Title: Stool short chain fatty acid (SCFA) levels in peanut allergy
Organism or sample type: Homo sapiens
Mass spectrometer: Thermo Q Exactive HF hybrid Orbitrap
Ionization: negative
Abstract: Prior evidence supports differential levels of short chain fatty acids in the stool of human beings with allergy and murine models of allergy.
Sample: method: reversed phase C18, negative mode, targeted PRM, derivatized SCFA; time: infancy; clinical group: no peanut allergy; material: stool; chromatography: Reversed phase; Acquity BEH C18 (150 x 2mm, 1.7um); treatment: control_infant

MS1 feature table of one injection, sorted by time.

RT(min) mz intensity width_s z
6.64 160.915 5.5e3 6 -
6.66 199.002 6.6e3 17 -
6.66 191.931 6.0e3 2 -
6.67 242.875 6.6e3 13 -
6.67 288.901 5.6e3 12 -
6.67 402.118 6.4e3 2 -
6.68 171.931 5.6e3 17 -
6.69 256.955 6.0e3 13 -
6.69 208.961 5.5e3 13 -
6.69 185.027 6.4e3 23 -
6.70 243.124 6.0e3 3 -
6.70 492.182 5.9e3 4 -
6.71 238.047 1.2e4 4 -
6.71 166.926 1.1e4 35 -
6.72 346.124 1.0e4 2 -
6.72 377.195 9.1e3 3 -
6.73 442.130 8.3e3 3 -
6.74 249.032 9.0e3 6 -
6.75 154.014 2.2e4 4 -
6.75 245.140 6.5e3 3 -
6.75 181.937 5.7e3 23 -
6.75 291.110 5.5e3 2 -
6.75 209.079 1.4e4 3 -
6.76 319.105 8.1e3 3 -
6.76 320.904 6.3e3 35 -
6.76 266.990 5.9e3 10 -
6.78 235.861 2.0e4 13 -
6.78 152.996 7.0e3 24 -
6.78 164.035 6.2e3 8 -
6.78 208.961 5.6e3 3 -
6.79 343.118 6.6e3 2 -
6.80 315.834 9.0e3 29 -
6.80 357.121 8.9e3 3 -
6.80 156.915 5.6e3 4 -
6.81 343.213 7.4e3 3 -
6.81 360.140 6.6e3 2 -
6.81 253.060 5.8e3 3 -
6.81 155.012 5.7e3 3 -
6.81 165.030 1.5e4 3 -
6.81 236.087 1.1e4 3 -
6.81 178.025 1.1e4 6 -
6.81 282.093 7.3e3 3 -
6.81 281.026 7.1e3 63 -
6.81 321.943 6.3e3 10 -
6.81 160.915 5.8e3 8 -
6.81 283.002 5.4e3 4 -
6.82 315.059 1.8e4 4 -
6.82 348.954 1.4e4 4 -
6.82 350.952 1.1e4 4 -
6.83 288.040 2.3e4 5 -
6.83 320.051 1.3e4 4 -
6.83 153.016 6.2e3 8 -
6.83 375.095 5.4e3 2 -
6.83 296.064 7.9e3 2 -
6.83 175.018 6.5e3 40 -
6.84 222.899 7.0e3 50 -
6.84 294.074 1.1e4 3 -
6.84 269.046 9.8e3 2 -
6.84 278.079 8.0e3 2 -
6.85 319.003 6.6e3 17 -
6.85 168.923 5.8e3 8 -
6.85 202.918 5.8e3 36 -
6.85 273.924 6.2e3 9 -
6.85 399.011 5.7e3 20 -
6.86 368.890 1.2e4 18 -
6.86 236.759 1.1e4 3 -
6.86 327.860 6.8e3 5 -
6.86 199.002 5.7e3 1 -
6.86 436.878 5.6e3 4 -
6.86 185.082 1.0e4 6 -
6.86 334.998 9.2e3 4 -
6.86 203.014 6.8e3 36 -
6.86 157.086 6.8e3 7 -
6.86 383.017 6.6e3 2 -
6.87 250.995 1.8e4 55 -
6.87 187.894 5.5e3 4 -
6.87 257.026 1.8e4 18 -
6.87 285.001 1.3e4 61 -
6.87 190.993 9.4e3 2 -
6.87 253.011 8.7e3 29 -
6.87 168.905 6.3e3 3 -
6.88 321.032 1.5e4 3 -
6.88 374.907 1.4e4 65 -
6.88 337.116 1.3e4 3 -
6.88 195.025 1.1e4 9 -
6.88 341.127 1.0e4 4 -
6.88 442.895 8.8e3 8 -
6.89 317.025 2.2e4 4 -
6.89 274.997 2.2e4 6 -
6.89 218.988 2.0e4 4 -
6.89 283.021 2.0e4 3 -
6.89 297.137 1.9e4 4 -
6.89 299.016 1.4e4 17 -
6.89 271.001 1.3e4 3 -
6.89 494.002 1.0e4 2 -
6.89 314.999 7.9e3 4 -
6.89 305.001 2.3e4 4 -
6.89 153.052 1.7e4 4 -
6.89 254.990 1.7e4 43 -
6.89 265.951 1.7e4 31 -
6.89 293.031 1.6e4 3 -
6.89 269.006 2.1e4 8 -
6.89 301.121 2.0e4 4 -
6.89 461.178 1.7e4 2 -
6.89 252.075 1.6e4 4 -
6.89 409.101 1.5e4 2 -
6.89 289.121 1.4e4 3 -
6.89 219.950 1.3e4 5 -
6.89 169.092 1.3e4 5 -
6.89 226.901 1.0e4 8 -
6.89 178.244 9.3e3 3 -
6.89 388.012 9.2e3 2 -
6.89 333.019 8.4e3 7 -
6.90 235.991 2.0e4 12 -
6.90 277.097 1.8e4 4 -
6.90 300.903 1.6e4 92 -
6.90 322.022 1.6e4 4 -
6.90 415.986 1.5e4 4 -
6.90 233.004 1.5e4 3 -
6.90 173.023 1.5e4 16 -
6.90 227.011 1.4e4 3 -
6.90 295.029 1.3e4 4 -
6.90 159.981 1.1e4 69 -
6.90 207.985 1.1e4 9 -
6.90 174.997 1.0e4 11 -
6.91 236.999 1.4e4 7 -
6.91 363.029 1.3e4 4 -
6.91 266.990 1.2e4 7 -
6.91 187.941 1.0e4 9 -
6.91 187.007 9.9e3 26 -
6.91 462.187 9.2e3 2 -
6.91 258.104 2.1e4 4 -
6.91 184.918 1.6e4 3 -
6.91 193.932 1.2e4 136 -
6.91 272.981 1.2e4 7 -
6.91 306.997 1.1e4 4 -
6.92 211.092 1.8e4 4 -
6.92 228.909 1.6e4 7 -
6.92 173.081 1.6e4 2 -
6.92 325.863 1.3e4 69 -
6.92 349.995 1.2e4 4 -
6.92 174.998 1.0e4 5 -
6.92 178.993 1.8e4 3 -
6.92 185.081 7.4e3 3 -
6.93 309.857 1.7e4 4 -
6.93 317.007 1.5e4 83 -
6.93 186.929 1.3e4 21 -
6.93 233.947 1.2e4 26 -
6.93 339.909 9.3e3 5 -
6.93 245.053 2.0e4 3 -
6.93 458.162 1.0e4 2 -
6.93 189.889 9.5e3 66 -
6.93 286.913 8.5e3 66 -
6.93 260.005 8.5e3 12 -
6.93 158.082 6.7e3 33 -
6.93 236.759 1.2e4 3 -
6.93 233.004 8.9e3 3 -
6.93 352.996 8.5e3 2 -
6.93 175.018 7.2e3 60 -
6.94 250.888 1.1e4 37 -
6.94 324.859 9.7e3 65 -
6.94 317.831 9.0e3 65 -
6.94 154.990 8.5e3 59 -
6.94 305.918 6.9e3 25 -
6.94 345.865 6.6e3 2 -
6.94 243.124 1.2e4 2 -
6.94 230.909 9.9e3 23 -
6.94 216.013 9.2e3 65 -
6.94 249.964 8.3e3 64 -
6.94 164.897 6.3e3 26 -
6.94 321.912 5.8e3 14 -
6.95 264.935 1.0e4 66 -
6.95 180.812 9.9e3 6 -
6.95 201.932 9.1e3 65 -
6.95 187.018 7.5e3 1 -
6.95 429.860 6.5e3 4 -
6.95 233.910 5.9e3 2 -
6.95 361.013 5.6e3 2 -
6.95 165.894 1.5e4 66 -
6.95 403.879 9.7e3 5 -
6.95 226.928 9.1e3 61 -
6.95 333.899 8.5e3 13 -
6.95 225.916 7.7e3 17 -
6.96 356.127 1.1e4 3 -
6.96 218.988 1.1e4 4 -
6.96 307.875 9.6e3 63 -
6.96 153.868 8.6e3 66 -
6.96 155.931 7.5e3 63 -
6.96 399.921 5.9e3 29 -
6.96 253.031 5.6e3 4 -
6.96 226.901 8.5e3 29 -
6.96 155.012 5.6e3 14 -
6.96 171.830 2.3e4 2 -
6.96 221.903 9.2e3 66 -
6.96 291.866 6.7e3 28 -
6.96 153.016 6.1e3 5 -
6.96 230.900 5.9e3 10 -
6.96 287.089 5.9e3 14 -
6.96 229.937 5.7e3 10 -
6.97 202.918 5.5e3 16 -
6.97 211.831 6.8e3 40 -
6.97 281.006 6.6e3 17 -
6.97 167.071 6.2e3 4 -
6.97 172.929 5.9e3 6 -
6.98 413.201 7.0e3 1 -
6.98 207.985 6.4e3 4 -
6.98 326.989 6.2e3 10 -
6.99 229.874 1.2e4 67 -
6.99 174.998 8.4e3 5 -
6.99 354.151 7.3e3 3 -
6.99 326.904 5.8e3 56 -
7.00 213.056 2.4e4 3 -
7.00 254.073 6.8e3 11 -
7.01 314.874 6.2e3 30 -
7.01 235.988 9.1e3 4 -
7.01 211.992 6.7e3 21 -
7.03 177.040 7.3e3 53 -
7.04 287.612 9.0e3 10 -
7.04 218.963 6.5e3 8 -
7.04 307.857 5.8e3 16 -
7.05 341.090 2.1e4 3 -
7.05 191.019 9.1e3 65 -
7.05 159.066 5.4e3 26 -
7.05 159.102 5.3e3 10 -
7.06 222.911 8.2e3 65 -
7.07 233.003 6.3e3 26 -
7.08 200.129 1.2e4 3 -
7.08 235.004 7.2e3 64 -
7.08 203.129 6.8e3 2 -
7.08 411.856 5.6e3 12 -
7.09 343.213 6.9e3 8 -
7.09 269.042 6.3e3 14 -
7.09 218.982 5.8e3 19 -
7.09 222.984 5.7e3 4 -
7.09 241.039 1.6e4 3 -
7.09 223.028 1.2e4 3 -
7.09 261.893 6.1e3 28 -
7.09 325.902 9.7e3 65 -
7.09 185.081 7.5e3 20 -
7.09 288.044 5.5e3 2 -
7.10 273.171 1.6e4 3 -
7.10 170.986 6.3e3 13 -
7.11 279.110 2.1e4 3 -
7.11 164.928 7.5e3 3 -
7.12 424.819 7.2e3 53 -
7.13 283.947 9.1e3 66 -
7.13 383.154 7.7e3 2 -
7.13 429.860 6.3e3 14 -
7.13 185.006 6.2e3 21 -
7.13 327.860 6.0e3 36 -
7.13 267.887 5.9e3 20 -
7.14 317.151 2.4e4 2 1
7.14 344.089 1.2e4 3 -
7.14 341.005 7.0e3 13 -
7.15 256.847 6.5e3 25 -
7.15 320.904 6.4e3 49 -
7.15 292.011 5.5e3 5 -
7.15 172.830 1.2e4 64 -
7.15 237.898 6.2e3 17 -
7.16 237.063 9.9e3 3 -
7.16 326.989 5.5e3 2 -
7.17 207.985 7.5e3 16 -
7.18 180.041 1.7e4 3 -
7.18 241.158 1.3e4 3 -
7.18 396.180 6.9e3 7 -
7.19 166.926 1.0e4 51 -
7.19 153.016 5.8e3 17 -
7.20 222.984 6.2e3 16 -
7.20 218.989 1.3e4 57 -
7.20 235.020 6.3e3 30 -
7.20 184.897 6.0e3 14 -
7.20 177.844 5.4e3 19 -
7.20 288.937 6.7e3 52 -
7.20 190.993 6.2e3 4 -
7.20 245.989 5.8e3 13 -
7.20 329.007 5.6e3 3 -
7.21 212.911 6.8e3 7 -
7.21 243.010 6.8e3 54 -
7.21 166.943 6.1e3 7 -
7.21 242.875 5.6e3 6 -
7.21 172.929 5.8e3 21 -
7.22 155.012 5.7e3 32 -
7.23 222.899 7.3e3 65 -
7.23 229.937 6.6e3 6 -
7.23 196.895 6.1e3 25 -
7.23 194.855 6.0e3 2 -
7.24 343.213 6.1e3 3 -
7.24 277.174 1.1e4 2 -
7.24 273.171 8.1e3 6 -
7.24 164.928 7.0e3 2 -
7.24 177.865 5.7e3 13 -
7.25 296.145 1.3e4 2 -
7.25 341.005 7.2e3 19 -
7.25 168.923 6.2e3 9 -
7.25 295.882 5.7e3 29 -
7.25 323.014 5.4e3 7 -
7.25 208.179 2.0e4 3 -
7.25 235.862 1.8e4 11 -
7.25 356.122 8.1e3 2 -
7.25 329.103 7.9e3 3 -
7.26 189.870 8.9e3 67 -
7.26 164.035 5.8e3 23 -
7.26 174.997 8.7e3 15 -
7.26 311.017 5.9e3 2 -
7.27 151.039 1.4e4 4 -
7.27 199.097 1.0e4 4 -
7.27 309.880 7.3e3 54 -
7.27 214.145 1.0e4 4 -
7.27 332.923 6.5e3 44 -
7.27 208.961 5.5e3 2 -
7.28 236.878 6.2e3 13 -
7.28 252.099 1.3e4 3 -
7.28 228.071 6.2e3 2 -
7.28 185.027 5.8e3 25 -
7.29 170.987 1.0e4 15 -
7.29 302.055 2.1e4 4 -
7.29 170.986 6.6e3 21 -
7.29 160.982 5.4e3 30 -
7.30 310.158 1.5e4 4 -
7.30 248.032 7.3e3 2 -
7.30 355.863 5.8e3 8 -
7.30 236.912 5.5e3 6 -
7.30 329.074 1.8e4 4 -
7.30 364.967 7.4e3 4 -
7.31 362.970 1.0e4 5 -
7.31 294.110 8.4e3 3 -
7.31 252.994 5.9e3 19 -
7.31 179.046 1.8e4 3 -
7.31 307.142 9.3e3 2 -
7.31 304.052 6.8e3 3 -
7.31 321.912 5.8e3 10 -
7.32 167.071 5.4e3 2 -
7.32 200.129 9.7e3 8 -
7.32 288.901 5.4e3 6 -
7.33 271.136 1.5e4 4 -
7.33 164.928 6.9e3 4 -
7.33 168.923 6.0e3 15 -
7.33 298.888 5.7e3 4 -
7.33 311.083 1.0e4 3 -
7.33 343.213 5.7e3 6 -
7.33 168.980 5.7e3 31 -
7.34 243.124 1.6e4 3 -
7.34 242.875 6.4e3 9 -
7.34 369.000 5.5e3 5 -
7.36 235.991 1.9e4 10 -
7.37 157.050 7.4e3 56 -
7.38 267.909 1.3e4 66 -
7.38 332.122 1.1e4 4 -
7.38 233.068 1.3e4 3 -
7.38 207.985 7.8e3 11 -
7.38 322.116 6.3e3 3 -
7.38 359.141 7.4e3 3 -
7.38 280.131 5.7e3 2 -
7.39 185.081 6.0e3 18 -
7.39 317.151 2.3e4 3 -
7.39 279.074 7.7e3 2 -
7.39 287.089 6.2e3 15 -
7.39 164.835 5.7e3 2 -
7.39 174.002 5.4e3 2 -
7.40 340.023 1.7e4 3 -
7.41 219.863 1.1e4 60 -
7.41 264.063 1.1e4 3 -
7.41 337.890 6.9e3 6 -
7.41 184.897 6.4e3 13 -
7.41 231.009 6.0e3 2 -
7.41 353.025 5.4e3 2 -
7.42 367.044 6.9e3 2 -
7.42 352.977 6.7e3 3 -
7.42 230.900 6.4e3 23 -
7.42 322.196 5.7e3 16 -
7.42 267.887 5.5e3 9 -
7.42 423.922 1.2e4 2 -
7.42 321.039 1.1e4 2 -
7.43 299.057 8.0e3 2 -
7.43 164.928 6.8e3 4 -
7.43 345.865 6.3e3 2 -
7.43 195.025 7.3e3 56 -
7.43 272.981 6.3e3 36 -
7.43 177.865 6.3e3 8 -
7.43 190.947 5.6e3 10 -
7.43 269.846 5.3e3 5 -
7.44 170.987 1.2e4 8 -
7.44 154.014 7.4e3 48 -
7.44 153.016 5.8e3 13 -
7.44 212.911 5.5e3 8 -
7.45 233.005 7.9e3 22 -
7.45 218.963 6.3e3 37 -
7.45 395.036 5.9e3 2 -
7.45 160.915 5.8e3 6 -
7.46 210.052 9.4e3 3 -
7.46 174.914 8.8e3 18 -
7.46 235.862 1.8e4 20 -
7.46 351.132 8.7e3 2 -
7.46 190.993 6.9e3 4 -
7.46 209.186 6.3e3 3 -
7.47 256.847 7.9e3 14 -
7.47 357.109 7.7e3 2 -
7.47 172.929 5.9e3 19 -
7.47 298.888 5.4e3 13 -
7.47 259.817 1.4e4 65 -
